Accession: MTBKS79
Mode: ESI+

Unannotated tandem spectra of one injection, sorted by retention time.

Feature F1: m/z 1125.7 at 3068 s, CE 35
995.6:6 996.7:6 1066.6:100 1067.7:87 1106.6:21 1107.6:24

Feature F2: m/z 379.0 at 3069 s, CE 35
309.9:29 310.9:100

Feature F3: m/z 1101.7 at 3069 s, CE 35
339.2:6 391.3:5 485.3:29 486.3:10 504.3:5 607.4:12 647.3:35 665.3:100 891.4:8 892.5:6 970.4:8 988.5:6 1042.7:4 1043.4:20 1073.4:6 1083.5:48

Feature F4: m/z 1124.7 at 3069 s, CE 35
994.5:7 995.6:7 1065.6:82 1066.6:100 1105.7:19 1106.6:25

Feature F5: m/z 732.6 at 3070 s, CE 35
552.5:10 570.3:100 619.7:6 620.4:36 714.3:5

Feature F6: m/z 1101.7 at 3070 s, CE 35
339.1:8 485.3:31 486.3:8 504.3:5 536.2:5 607.3:12 632.4:4 647.3:41 665.3:100 778.5:4 891.4:19 892.5:10 970.4:9 988.5:6 1043.4:18 1073.6:6 1083.6:40

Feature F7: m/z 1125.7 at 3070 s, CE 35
995.6:8 1066.0:12 1066.7:100 1067.7:60 1096.7:5 1106.6:24 1107.7:16

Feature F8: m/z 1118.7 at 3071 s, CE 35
344.5:11 430.3:7 455.3:19 521.4:14 536.2:8 556.4:9 577.6:15 588.3:8 609.2:9 668.3:9 670.9:8 693.9:12 736.6:9 763.6:25 765.6:10 771.0:8 771.9:9 781.4:22 877.5:30 879.7:17 890.5:17 897.1:12 909.6:12 910.6:9 916.0:8 948.6:10 962.5:46 974.7:11 1000.8:14 1006.6:8 1008.9:10 1075.7:11 1089.7:13 1090.6:18 1091.7:100 1101.6:12

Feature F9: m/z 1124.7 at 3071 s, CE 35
994.6:7 995.6:7 1065.6:91 1066.7:100 1105.7:20 1106.7:26

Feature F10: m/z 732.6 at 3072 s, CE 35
552.6:8 570.4:100 620.4:31

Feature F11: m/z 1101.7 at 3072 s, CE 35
339.2:5 485.3:25 486.2:7 607.3:11 647.3:33 665.3:100 745.4:5 834.5:4 891.4:13 892.4:7 970.4:10 988.4:5 1043.5:18 1083.7:47

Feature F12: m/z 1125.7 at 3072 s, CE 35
995.7:4 996.7:6 1066.0:8 1066.7:63 1067.7:100 1097.8:4 1106.6:14 1107.7:26

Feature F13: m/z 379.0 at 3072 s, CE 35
309.9:29 311.0:100

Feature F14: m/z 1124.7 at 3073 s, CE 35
994.6:6 995.6:7 1065.7:100 1066.6:90 1095.6:4 1105.7:22 1106.7:24

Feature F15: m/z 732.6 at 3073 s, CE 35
552.5:10 570.4:100 620.5:34

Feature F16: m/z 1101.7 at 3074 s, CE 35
391.4:4 485.3:31 486.2:7 504.4:6 607.2:11 647.3:28 665.3:100 891.5:8 970.5:7 988.4:4 1043.3:18 1073.5:6 1083.7:32

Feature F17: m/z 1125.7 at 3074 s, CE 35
995.7:6 996.7:5 1066.6:100 1067.6:81 1106.6:21 1107.6:23

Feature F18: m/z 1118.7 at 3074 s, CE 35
353.6:8 492.5:13 496.3:12 507.7:14 588.3:19 602.2:8 606.1:22 635.6:13 654.6:31 672.7:8 676.7:20 693.7:8 763.6:17 798.6:8 857.6:16 863.4:8 875.9:27 877.7:25 895.1:7 905.5:14 909.5:8 910.7:33 914.7:20 921.4:18 949.1:9 962.7:57 983.8:8 1007.8:9 1008.4:9 1034.4:29 1074.6:19 1075.6:31 1089.6:34 1090.6:35 1091.6:100 1101.6:46

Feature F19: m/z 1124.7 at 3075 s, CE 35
994.6:8 995.7:6 1065.7:100 1066.6:88 1105.7:24 1106.6:22

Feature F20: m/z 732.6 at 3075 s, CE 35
552.6:9 570.4:100 620.3:32

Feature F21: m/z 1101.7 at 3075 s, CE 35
339.2:5 485.4:20 486.2:8 607.4:11 647.3:33 665.2:100 891.4:9 892.5:7 970.5:8 1043.4:13 1083.7:31

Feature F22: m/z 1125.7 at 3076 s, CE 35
995.7:6 1066.6:100 1067.6:65 1096.7:4 1106.7:24 1107.8:18

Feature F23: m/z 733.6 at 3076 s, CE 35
570.4:11 571.4:46 599.5:8 612.4:7 621.4:100

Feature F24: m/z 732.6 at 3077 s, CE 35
552.5:11 570.3:100 619.9:7 620.6:21

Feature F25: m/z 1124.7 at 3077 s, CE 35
994.6:8 995.6:6 1065.7:100 1066.6:83 1105.7:24 1106.7:21

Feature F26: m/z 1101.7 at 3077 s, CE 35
485.3:31 486.4:9 504.2:4 514.4:6 607.4:13 647.3:38 665.2:100 745.1:5 891.4:10 892.3:8 970.5:6 1043.4:20 1073.5:8 1083.5:39

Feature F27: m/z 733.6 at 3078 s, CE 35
570.7:25 571.6:54 599.5:15 621.4:100 635.9:7 715.6:9

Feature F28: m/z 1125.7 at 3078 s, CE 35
995.7:7 996.7:6 1066.6:100 1067.7:80 1106.7:22 1107.7:21

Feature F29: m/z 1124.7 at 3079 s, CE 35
994.6:6 995.6:7 1065.7:80 1066.6:100 1096.7:5 1105.7:18 1106.7:25

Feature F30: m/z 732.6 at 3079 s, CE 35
552.5:10 570.4:100 620.4:19

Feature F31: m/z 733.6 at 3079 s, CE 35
553.5:9 570.7:37 571.5:51 599.5:7 621.4:100 715.5:8

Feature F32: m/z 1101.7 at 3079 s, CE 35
485.3:24 486.2:7 504.2:6 607.3:10 632.1:5 647.3:29 665.3:100 891.4:7 892.5:7 970.5:9 988.4:9 1043.4:15 1083.6:36

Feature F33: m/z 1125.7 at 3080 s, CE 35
995.6:6 1066.6:100 1067.6:58 1106.6:21 1107.6:17

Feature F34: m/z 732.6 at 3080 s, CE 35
552.5:9 570.4:100 619.3:5 620.4:20

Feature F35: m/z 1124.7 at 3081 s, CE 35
994.6:7 995.6:6 1065.7:87 1066.7:100 1096.8:4 1105.6:22 1106.6:27

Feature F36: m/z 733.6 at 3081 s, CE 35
453.4:5 553.2:9 570.7:25 571.5:82 593.3:7 599.5:14 612.1:6 621.4:100 622.3:7 715.6:5 716.2:5

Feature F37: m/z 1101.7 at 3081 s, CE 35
391.3:6 485.3:21 486.2:7 607.4:8 647.3:28 665.2:100 745.3:4 834.4:4 891.4:9 892.5:11 970.5:5 988.6:6 1043.4:15 1073.7:5 1083.5:36

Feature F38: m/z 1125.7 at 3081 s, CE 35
995.6:5 996.6:6 1066.0:11 1066.7:62 1067.6:100 1097.7:5 1106.6:14 1107.6:26

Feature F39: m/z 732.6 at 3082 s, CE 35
552.6:8 570.3:100 620.4:21

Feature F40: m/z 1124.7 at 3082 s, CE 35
995.5:7 1038.8:4 1065.7:45 1066.6:100 1105.8:13 1106.7:24
